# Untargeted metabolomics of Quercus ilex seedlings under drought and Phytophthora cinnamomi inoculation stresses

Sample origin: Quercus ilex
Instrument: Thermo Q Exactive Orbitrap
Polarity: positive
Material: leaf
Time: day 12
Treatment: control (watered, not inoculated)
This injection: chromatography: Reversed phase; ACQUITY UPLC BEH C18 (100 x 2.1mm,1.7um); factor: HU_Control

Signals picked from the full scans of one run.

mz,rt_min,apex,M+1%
139.1114,6.16,1.8e7,10
149.0958,6.16,1.3e7,13
116.9856,6.19,3.0e7,-
565.2245,6.20,1.3e7,27
221.0781,6.20,2.9e7,11
163.0750,6.20,2.6e7,11
116.9856,6.21,3.0e7,-
563.2088,6.23,1.7e7,27
409.1827,6.25,8.9e7,21
355.1721,6.25,3.0e7,17
487.2138,6.25,1.5e7,22
153.1271,6.26,2.3e7,11
207.0987,6.28,2.4e7,10
193.1196,6.28,7.7e7,10
188.1641,6.28,1.9e7,9
121.1009,6.28,1.7e7,10
135.1165,6.29,9.9e7,11
167.1063,6.29,4.4e7,11
340.2589,6.30,1.1e9,41
679.5113,6.30,2.8e8,40
701.4932,6.30,2.4e8,41
351.2500,6.30,1.0e8,38
359.2320,6.30,3.6e7,41
362.2404,6.30,1.4e7,39
325.2269,6.34,2.1e7,22
116.9856,6.36,3.1e7,-
399.2709,6.37,1.5e7,21
116.9856,6.40,3.1e7,-
531.2401,6.42,1.5e7,25
116.9856,6.42,3.3e7,-
193.1196,6.42,3.2e7,11
98.9839,6.43,1.3e7,-
207.0988,6.43,6.3e7,11
167.1063,6.43,5.2e7,11
507.1827,6.44,1.7e7,26
411.1981,6.45,2.0e7,21
209.1532,6.46,1.3e7,14
393.1876,6.48,1.7e7,22
116.9856,6.50,3.4e7,-
116.9856,6.53,3.3e7,-
495.1830,6.55,9.5e7,24
490.2273,6.55,2.2e7,25
231.1351,6.57,6.0e7,15
209.1533,6.58,2.3e8,14
415.7739,6.59,4.0e7,46
396.8009,6.59,1.1e9,49
792.5944,6.59,1.2e8,49
407.7919,6.59,1.2e8,46
418.7823,6.59,2.1e7,49
814.5765,6.60,1.4e8,48
116.9856,6.61,2.9e7,-
116.9856,6.65,3.2e7,-
355.1721,6.65,3.4e7,17
116.9856,6.67,3.4e7,-
121.1008,6.68,1.2e7,-
231.1350,6.70,9.4e8,14
191.1425,6.70,8.0e8,14
133.1008,6.70,5.9e8,0
209.1532,6.70,3.0e8,14
137.0957,6.70,3.0e8,11
149.1321,6.70,8.2e7,11
134.1042,6.70,6.1e7,5
417.2988,6.70,6.0e7,29
135.0800,6.70,5.0e7,9
121.1008,6.70,2.8e7,11
439.2807,6.70,2.7e7,28
173.1320,6.70,2.3e7,14
107.0852,6.70,2.2e7,9
293.1053,6.70,2.2e7,16
228.1266,6.70,1.5e7,29
163.1476,6.71,2.6e7,13
483.1824,6.71,2.0e7,24
116.9856,6.73,3.2e7,-
116.9856,6.76,3.7e7,-
207.1376,6.76,2.7e7,13
401.2864,6.79,1.9e7,21
485.1983,6.79,1.3e7,24
475.3244,6.81,2.5e7,56
453.3428,6.82,3.1e8,56
464.3337,6.82,5.2e7,54
928.6628,6.82,3.4e7,30
472.3159,6.82,1.8e7,55
905.6776,6.82,1.5e7,55
927.6598,6.83,6.0e7,-
545.1980,6.83,1.6e7,28
116.9856,6.86,3.7e7,-
455.1879,6.91,3.0e7,23
203.1039,6.92,1.8e7,12
181.1219,6.93,2.8e7,12
193.1196,6.94,1.5e7,11
521.1986,6.97,4.0e7,26
551.2088,6.98,2.3e7,27
116.9856,6.98,3.8e7,-
469.2035,6.98,1.8e7,23
531.8666,7.00,3.6e7,60
509.8849,7.00,3.6e7,62
520.8756,7.00,1.8e7,64
193.1196,7.03,6.7e7,11
153.1271,7.03,3.1e7,11
135.1165,7.03,2.4e7,11
